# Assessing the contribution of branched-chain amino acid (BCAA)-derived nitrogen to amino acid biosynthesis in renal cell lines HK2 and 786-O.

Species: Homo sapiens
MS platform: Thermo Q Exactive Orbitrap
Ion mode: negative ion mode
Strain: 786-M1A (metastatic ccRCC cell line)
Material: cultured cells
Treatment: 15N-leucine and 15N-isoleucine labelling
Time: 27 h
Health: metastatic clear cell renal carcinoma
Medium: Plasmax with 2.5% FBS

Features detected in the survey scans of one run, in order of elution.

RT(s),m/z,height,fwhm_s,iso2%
661,331.012,1.3e5,10,-
661,114.936,1.3e5,54,-
661,289.043,1.1e5,11,-
661,468.128,7.7e4,6,-
661,113.060,6.9e4,59,-
661,167.057,6.7e4,77,-
661,324.043,6.7e4,15,-
661,243.098,6.4e4,5,-
661,478.065,5.8e4,10,-
662,126.905,3.7e5,11,-
662,382.549,1.3e5,13,-
662,258.920,7.5e4,6,-
662,211.133,7.0e4,40,-
662,219.102,5.4e4,14,-
662,244.170,5.4e4,15,-
662,371.065,5.2e4,52,-
663,190.017,1.1e5,11,-
663,321.007,8.1e4,13,-
663,213.016,7.1e4,11,-
663,256.235,6.1e4,63,-
663,218.004,5.9e4,10,-
663,217.082,5.0e4,9,-
664,217.007,2.3e5,10,-
664,134.894,2.0e5,6,-
664,98.967,1.5e5,78,-
664,259.975,1.1e5,13,-
664,124.007,1.0e5,4,-
664,219.163,9.0e4,10,-
664,210.931,7.6e4,10,-
664,341.108,7.2e4,20,-
664,236.952,6.6e4,30,-
664,299.968,6.3e4,10,-
664,199.133,6.2e4,38,-
666,138.019,6.5e5,10,-
666,96.977,3.2e5,8,-
666,348.053,9.8e4,9,-
666,411.089,8.4e4,29,-
667,235.953,5.6e5,32,-
667,231.023,1.3e5,19,-
667,156.066,7.9e4,50,-
